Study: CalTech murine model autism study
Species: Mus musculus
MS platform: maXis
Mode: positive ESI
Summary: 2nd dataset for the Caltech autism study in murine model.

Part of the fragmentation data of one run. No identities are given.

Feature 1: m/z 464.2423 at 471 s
peak_list <- data.frame(mzs = c(76.0214, 86.0960, 125.0038, 142.0294, 162.0241, 166.0633, 177.0308, 179.0490, 184.0730, 185.0709, 186.0882, 199.0714, 240.0985, 266.0853, 293.0523, 297.0044, 313.2854, 339.2117, 348.2072, 354.9079, 382.1703, 390.7181, 399.7184, 400.2208, 400.7276, 427.2370, 455.2128, 464.2422),
  intensities = c(579, 423, 515, 542, 331, 680, 377, 892, 10000, 386, 460, 432, 533, 441, 322, 368, 588, 395, 478, 322, 386, 1875, 983, 505, 340, 441, 763, 9438))

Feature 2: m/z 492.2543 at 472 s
peak_list <- data.frame(mzs = c(76.0209, 104.1064, 119.9912, 124.9987, 126.0276, 144.0084, 163.0204, 163.0730, 179.0488, 184.0717, 185.0746, 233.0581, 236.8689, 236.9231, 308.0892, 329.7102, 349.1078, 354.9995, 475.3397, 481.1974, 483.2496, 483.7451, 484.7468, 490.5631, 492.2493),
  intensities = c(300, 755, 355, 519, 410, 582, 300, 546, 1838, 10000, 728, 828, 382, 355, 3157, 382, 319, 373, 309, 364, 3477, 1256, 355, 337, 1401))

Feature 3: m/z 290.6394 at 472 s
peak_list <- data.frame(mzs = c(81.0701, 88.0399, 98.9768, 117.0719, 118.9211, 136.9296, 158.0381, 162.9463, 182.9097, 184.0757, 185.0656, 186.9437, 213.1245, 232.1126, 236.9400, 240.0993, 243.9935, 244.9766, 247.1205, 251.0072, 267.9355, 271.1512, 281.1350, 282.1331, 288.7686, 288.8944, 288.9624, 289.1130),
  intensities = c(3447, 5688, 5171, 3794, 3965, 3447, 6035, 10000, 5000, 7930, 3794, 5000, 4656, 5171, 5171, 6724, 3794, 5518, 3621, 4312, 3794, 6035, 6553, 5000, 3621, 3621, 3794, 5688))

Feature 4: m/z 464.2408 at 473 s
peak_list <- data.frame(mzs = c(84.0422, 85.0337, 114.0372, 134.0890, 184.0731, 185.0757, 186.0740, 195.9850, 198.0888, 207.1375, 220.0860, 240.1105, 291.1406, 294.0750, 306.9250, 311.2109, 322.2172, 348.2216, 361.0820, 377.7514, 390.7119, 391.2239, 399.7284, 399.9603, 405.6549, 458.9044, 462.2185, 464.2419),
  intensities = c(676, 709, 507, 540, 10000, 794, 794, 558, 777, 507, 625, 794, 574, 507, 625, 507, 591, 946, 558, 608, 1655, 845, 794, 676, 540, 625, 540, 7432))

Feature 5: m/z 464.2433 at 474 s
peak_list <- data.frame(mzs = c(76.0226, 86.0956, 97.9890, 142.0222, 157.0181, 162.0207, 169.0670, 184.0757, 211.0409, 221.1650, 229.1057, 238.9155, 242.0527, 284.9901, 339.1021, 343.6525, 364.9665, 380.1782, 390.7195, 391.1609, 399.7106, 402.8036, 404.0139, 419.0249, 424.7701, 427.1489, 448.2018, 464.2442),
  intensities = c(853, 794, 1059, 823, 970, 823, 1000, 2764, 912, 883, 883, 1030, 794, 853, 794, 1088, 1030, 1088, 823, 1059, 970, 1118, 1030, 794, 912, 853, 853, 10000))

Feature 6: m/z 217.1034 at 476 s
peak_list <- data.frame(mzs = c(97.9924, 110.0435, 113.9562, 126.0254, 132.9687, 140.0028, 149.9599, 151.9417, 155.9770, 159.0025, 164.1130, 169.0853, 172.0949, 175.9843, 176.9362, 183.0532, 184.0166, 188.0620, 193.9439, 197.0440, 209.0393, 210.9909, 213.0076, 217.1025),
  intensities = c(1381, 858, 1008, 784, 784, 1903, 634, 970, 746, 1343, 1343, 970, 1008, 746, 821, 1343, 1381, 1045, 821, 671, 1194, 2351, 1045, 10000))

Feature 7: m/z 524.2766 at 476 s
peak_list <- data.frame(mzs = c(106.0481, 145.0578, 147.0772, 178.0532, 183.1145, 184.0739, 185.0731, 197.0839, 197.9768, 210.1300, 229.1000, 250.9923, 251.0855, 284.2251, 291.2151, 383.2549, 470.5101, 498.4942, 499.7267, 500.9760, 506.2238, 507.5005, 513.2960, 515.9462, 521.3293, 522.3436, 522.7305, 524.2830),
  intensities = c(1467, 1376, 3210, 1560, 1560, 2247, 1790, 1422, 1743, 1514, 1422, 2432, 1697, 1560, 1467, 4541, 1697, 3899, 1514, 1652, 1652, 2064, 2385, 1697, 2156, 3762, 1422, 10000))

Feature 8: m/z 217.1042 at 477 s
peak_list <- data.frame(mzs = c(128.9865, 131.9477, 132.9567, 134.9332, 139.9991, 151.9423, 158.0117, 163.9778, 167.9578, 170.0128, 174.9573, 180.0260, 185.1009, 186.0263, 193.0235, 195.1229, 198.9055, 203.8778, 217.1024),
  intensities = c(739, 585, 646, 739, 615, 523, 923, 862, 615, 369, 1261, 1138, 984, 862, 646, 1108, 523, 554, 10000))

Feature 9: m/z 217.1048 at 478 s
peak_list <- data.frame(mzs = c(98.9725, 113.9388, 125.9638, 133.9341, 135.9243, 146.9995, 149.0178, 149.0822, 152.9707, 158.9505, 159.0063, 162.0559, 174.9724, 175.9075, 175.9872, 193.0021, 195.0876, 201.1465, 201.8557, 210.9857, 217.1030),
  intensities = c(853, 557, 754, 1016, 1443, 1279, 656, 688, 525, 656, 426, 557, 951, 393, 754, 688, 853, 1410, 525, 623, 10000))

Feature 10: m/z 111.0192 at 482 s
peak_list <- data.frame(mzs = c(77.9975, 78.9978, 82.9949, 87.0029, 88.0036, 90.0122, 96.0089, 97.0074, 98.0047, 99.0107, 100.0135, 103.0584, 105.0145, 106.0149, 107.0118, 107.8719, 107.9595, 108.8599, 109.0163),
  intensities = c(4675, 3372, 2249, 8579, 10000, 6035, 6035, 4380, 1893, 3608, 4260, 1124, 2367, 1598, 1775, 1361, 1124, 887, 1953))

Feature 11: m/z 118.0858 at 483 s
peak_list <- data.frame(mzs = c(76.9299, 118.0843),
  intensities = c(952, 10000))

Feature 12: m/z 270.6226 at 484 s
peak_list <- data.frame(mzs = c(104.1082, 118.9188, 119.0167, 124.0829, 135.0009, 136.9299, 151.9871, 153.0513, 154.9401, 170.0459, 170.1020, 172.9525, 177.0538, 180.9530, 188.0426, 194.9698, 202.9548, 210.9416, 210.9661, 210.9881, 211.0658, 214.9621, 224.2022, 228.9781, 250.1217, 262.1128, 265.0477),
  intensities = c(2546, 5273, 2273, 2273, 2273, 8911, 2637, 2455, 10000, 2000, 2181, 2727, 2181, 2546, 2091, 2000, 3091, 3091, 4456, 2091, 2817, 4092, 1727, 3818, 3000, 2273, 2000))

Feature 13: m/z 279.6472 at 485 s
peak_list <- data.frame(mzs = c(86.0947, 99.0430, 112.9907, 118.9173, 124.9964, 134.1085, 136.9302, 162.9468, 162.9978, 167.0453, 168.9956, 172.9537, 180.9580, 181.0250, 184.0721, 185.0796, 190.9116, 191.0364, 192.9572, 198.0320, 225.0746, 228.9773, 239.0924, 240.0950, 241.1023, 249.0748, 251.9855),
  intensities = c(1220, 697, 1242, 850, 915, 806, 2615, 1394, 697, 1699, 872, 1046, 806, 1351, 2201, 1002, 676, 632, 2048, 654, 719, 1024, 654, 10000, 1416, 828, 697))

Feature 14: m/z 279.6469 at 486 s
peak_list <- data.frame(mzs = c(81.0689, 86.0960, 118.9230, 121.9912, 125.0003, 128.9898, 135.9236, 136.9282, 162.9559, 172.9498, 182.0022, 184.0717, 191.0358, 192.9560, 196.9321, 206.9677, 209.0796, 215.9147, 216.9274, 224.0984, 228.9780, 233.9420, 240.0949, 241.1043, 248.9879, 256.0873, 271.1417, 271.9859),
  intensities = c(3792, 2615, 2810, 1960, 10000, 2157, 1960, 7388, 1699, 2157, 2354, 5098, 2484, 3333, 1830, 1960, 1699, 2288, 2091, 2026, 6079, 2288, 6143, 4053, 2942, 2810, 3464, 1960))

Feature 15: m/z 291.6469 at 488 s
peak_list <- data.frame(mzs = c(79.0526, 104.1051, 130.0264, 154.9457, 162.9478, 166.0596, 169.0330, 171.9058, 180.9557, 181.0222, 184.0725, 185.9670, 189.9405, 192.0359, 200.9828, 210.0486, 219.0667, 225.0478, 226.8914, 231.0517, 231.1091, 234.1152, 240.0339, 240.0941, 248.9415, 258.0429, 260.1148, 268.9426),
  intensities = c(1222, 3755, 1675, 1855, 3350, 1177, 1267, 1131, 1131, 1720, 7061, 1131, 1312, 1131, 1177, 1222, 1357, 1131, 1131, 1357, 1177, 1538, 1267, 10000, 1312, 1628, 1177, 1267))

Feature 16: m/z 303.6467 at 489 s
peak_list <- data.frame(mzs = c(102.9687, 104.1040, 112.9904, 119.0868, 120.9360, 121.1046, 125.0000, 132.8837, 136.9296, 139.0366, 147.1188, 169.1066, 175.0863, 180.9589, 183.0366, 184.0514, 184.0713, 191.0387, 192.9289, 211.9716, 219.9808, 239.0632, 240.0994, 256.2592, 261.2930, 288.8200, 297.9764, 302.1157),
  intensities = c(1675, 2146, 1519, 1832, 1361, 1519, 6494, 1466, 4241, 1414, 1571, 1519, 1414, 1727, 2095, 1414, 2617, 1361, 1466, 3665, 1571, 1466, 10000, 1624, 1414, 1414, 1885, 1466))

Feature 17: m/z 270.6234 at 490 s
peak_list <- data.frame(mzs = c(102.9228, 118.9199, 119.0242, 124.1115, 130.0559, 130.0772, 136.9312, 151.0413, 154.0736, 154.9426, 155.0031, 157.1002, 163.9458, 172.9501, 180.9549, 187.0074, 187.9835, 192.9588, 194.9620, 195.1093, 201.8658, 210.9636, 212.9806, 214.0591, 228.8284, 228.9749, 240.0998),
  intensities = c(1195, 4143, 956, 1116, 1554, 837, 10000, 757, 797, 5059, 996, 876, 717, 1793, 837, 876, 1155, 2830, 916, 797, 717, 4065, 1315, 837, 797, 2151, 2231))

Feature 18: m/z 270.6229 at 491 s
peak_list <- data.frame(mzs = c(111.9796, 118.9214, 122.9109, 132.9996, 136.9260, 140.9205, 154.9397, 162.9468, 172.9542, 187.0754, 190.9634, 192.9545, 202.0560, 205.0590, 210.0482, 210.9661, 211.1018, 211.1339, 213.0085, 215.9583, 228.9805, 229.9829, 240.0941, 245.0922, 246.9855, 268.0980),
  intensities = c(1875, 6875, 1312, 2500, 10000, 1562, 7437, 1312, 5752, 2000, 1375, 1063, 1500, 2375, 1687, 5312, 2000, 1750, 1063, 1063, 5127, 1438, 3750, 1500, 1125, 1562))

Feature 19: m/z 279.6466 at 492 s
peak_list <- data.frame(mzs = c(81.0688, 86.0946, 95.0838, 104.1054, 112.9902, 118.9205, 136.9316, 154.9400, 158.0404, 160.0657, 162.9434, 166.0619, 180.9577, 181.0236, 184.0734, 185.0780, 192.9575, 198.9633, 210.9705, 225.1032, 228.9746, 236.9846, 240.0958, 241.1051, 245.2292, 255.9974, 271.1405),
  intensities = c(1288, 2693, 1499, 5688, 2061, 3325, 4451, 1428, 913, 1241, 2014, 1335, 1382, 1311, 10000, 1194, 3208, 1405, 2201, 1007, 867, 2483, 2764, 1147, 937, 984, 1943))

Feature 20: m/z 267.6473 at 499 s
peak_list <- data.frame(mzs = c(98.9868, 111.0504, 112.0152, 112.9861, 114.0013, 118.9213, 125.0010, 130.9993, 136.9297, 154.9431, 162.9439, 169.0397, 180.9643, 184.0718, 192.9077, 202.8972, 206.9736, 224.0991, 227.1574, 240.0993, 241.1049),
  intensities = c(567, 750, 585, 567, 804, 2578, 2212, 1170, 1170, 841, 1133, 585, 713, 10000, 933, 475, 658, 548, 622, 7021, 2230))

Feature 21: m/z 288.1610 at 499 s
peak_list <- data.frame(mzs = c(86.0954, 104.1033, 112.9914, 118.9179, 120.0545, 124.9991, 130.0283, 154.9336, 162.9432, 167.1089, 180.9555, 181.0244, 184.0706, 192.9569, 198.9673, 210.0899, 210.9551, 231.1256, 240.0986, 241.1007, 255.1261, 268.1485, 270.9134, 273.9709, 277.1532, 278.1530, 286.1604, 286.3102),
  intensities = c(2072, 732, 857, 750, 625, 2036, 1089, 857, 822, 893, 1929, 661, 6069, 1196, 696, 732, 714, 768, 6465, 1179, 625, 10000, 589, 768, 5625, 607, 661, 696))

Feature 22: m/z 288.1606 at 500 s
peak_list <- data.frame(mzs = c(86.0954, 104.1054, 112.0110, 118.9215, 121.0239, 124.9984, 136.9283, 139.0822, 155.1061, 162.9483, 180.9592, 184.0740, 198.9656, 199.9089, 201.7614, 216.9728, 228.9811, 240.0988, 242.1074, 245.0371, 258.0567, 261.1022, 266.9480, 268.1446, 269.2108, 277.1512, 286.1610, 288.1570),
  intensities = c(969, 2009, 780, 1442, 1182, 851, 1371, 828, 756, 1489, 922, 10000, 828, 685, 685, 756, 804, 5747, 733, 828, 828, 709, 685, 3169, 709, 6123, 1017, 1017))

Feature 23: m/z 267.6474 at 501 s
peak_list <- data.frame(mzs = c(104.0976, 124.9992, 130.0187, 134.9993, 155.0508, 162.9478, 167.0893, 174.9112, 174.9733, 178.9599, 184.0735, 185.0749, 193.9061, 194.1307, 196.8832, 202.8978, 203.9010, 211.1009, 214.8182, 225.9094, 226.8536, 231.9196, 238.9122, 240.1012, 243.8571, 244.1029, 260.9870, 264.9147),
  intensities = c(3035, 8750, 2678, 2053, 2856, 3215, 2856, 2233, 2142, 2322, 10000, 2856, 2322, 5713, 2142, 2678, 2142, 2142, 3303, 3035, 2053, 2411, 2500, 8662, 2142, 2233, 2142, 2947))

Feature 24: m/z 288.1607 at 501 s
peak_list <- data.frame(mzs = c(104.1053, 112.9909, 113.0539, 125.0202, 131.0044, 151.9729, 161.9839, 179.0345, 180.9526, 181.0254, 184.0705, 194.9339, 200.9128, 217.9517, 228.2306, 236.9068, 240.0943, 241.1021, 243.0502, 246.8884, 246.9843, 249.0345, 253.1757, 260.9572, 268.1517, 275.0924, 277.1526, 286.3103),
  intensities = c(4353, 3130, 2041, 1565, 2177, 2109, 1837, 2245, 1904, 3606, 5444, 1769, 2654, 1565, 1632, 2041, 6870, 2654, 1769, 1769, 2109, 2722, 2245, 2313, 2517, 1632, 10000, 2380))

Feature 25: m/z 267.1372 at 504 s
peak_list <- data.frame(mzs = c(118.9191, 136.9304, 140.9254, 154.9419, 172.9519, 180.9511, 182.9812, 190.9534, 192.7836, 192.9574, 193.9577, 210.9644, 214.9634, 215.9994, 246.8485, 246.9912, 247.0809, 247.1127, 247.7217, 249.1150, 253.0158, 254.0186, 255.8630, 256.1263, 261.1111, 265.1362, 267.1350),
  intensities = c(4373, 10000, 1305, 5605, 966, 604, 531, 942, 870, 1643, 507, 2512, 701, 724, 724, 966, 1328, 483, 604, 870, 1063, 966, 1063, 1763, 822, 749, 1353))

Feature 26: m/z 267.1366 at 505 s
peak_list <- data.frame(mzs = c(104.1053, 115.9748, 118.9200, 136.9320, 142.9018, 149.0172, 162.9475, 163.0135, 166.9493, 172.9503, 180.9575, 184.0721, 184.8853, 192.9574, 210.9672, 234.7697, 240.0930, 247.1208, 259.1435, 265.1380),
  intensities = c(1754, 1360, 2368, 9692, 1404, 1842, 3027, 1360, 1228, 1886, 2412, 10000, 1798, 7368, 4868, 1622, 2018, 1228, 1886, 1316))

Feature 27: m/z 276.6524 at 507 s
peak_list <- data.frame(mzs = c(83.0874, 104.1073, 111.1122, 112.9902, 117.0685, 118.9194, 124.9956, 162.9441, 167.0446, 176.0281, 184.0767, 187.0274, 192.9543, 194.0330, 196.9297, 206.9260, 222.0049, 224.1053, 225.9884, 228.9806, 237.9922, 240.1035, 251.9562, 256.0042, 256.9980, 258.0044, 268.1504, 268.9996),
  intensities = c(2148, 1984, 2314, 6777, 2479, 2314, 2479, 2561, 4546, 3555, 2644, 2479, 2148, 2148, 2314, 5039, 2314, 3057, 3555, 3057, 3057, 10000, 2314, 5371, 2231, 2644, 3555, 2810))

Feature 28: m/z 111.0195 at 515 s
peak_list <- data.frame(mzs = c(78.0003, 78.9990, 79.0174, 79.9967, 82.9987, 84.9958, 87.0034, 88.0035, 89.0017, 90.0062, 93.0017, 96.9205, 97.0087, 98.0000, 98.0226, 98.8837, 98.9821, 99.0121, 100.0130, 101.0164, 106.0157, 109.0196, 111.0221),
  intensities = c(4565, 5327, 1740, 1414, 1196, 1957, 10000, 7393, 1740, 1467, 1414, 707, 8369, 978, 1141, 1522, 598, 9077, 4729, 1414, 3696, 2664, 2500))

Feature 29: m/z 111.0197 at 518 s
peak_list <- data.frame(mzs = c(77.9992, 78.9984, 79.9980, 82.9962, 83.9188, 84.9940, 87.0033, 88.0038, 89.0000, 90.0072, 91.0079, 93.0018, 95.0144, 96.0081, 97.0094, 98.0022, 99.0126, 99.9396, 100.0134, 101.0111, 106.0140, 109.0194, 111.0194),
  intensities = c(6626, 6465, 916, 530, 579, 1093, 9468, 10000, 933, 1624, 515, 756, 659, 2122, 7959, 1639, 3730, 434, 3489, 515, 2219, 1399, 916))

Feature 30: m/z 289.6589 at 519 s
peak_list <- data.frame(mzs = c(86.0961, 104.1024, 121.0995, 124.9975, 132.9908, 150.0358, 169.0024, 177.0149, 180.9177, 181.0264, 184.0699, 190.0644, 196.9267, 206.9281, 207.0433, 213.0444, 222.9516, 223.9955, 237.9930, 240.0988, 244.0968, 252.9541, 256.0006, 258.0089, 270.9640, 272.9115, 277.1460, 279.1350),
  intensities = c(5474, 1724, 2803, 3188, 1509, 1379, 1379, 1466, 1768, 1509, 5171, 1594, 2844, 1552, 2673, 1379, 1897, 1466, 2371, 10000, 1509, 3750, 1724, 1681, 1552, 1594, 1422, 1638))
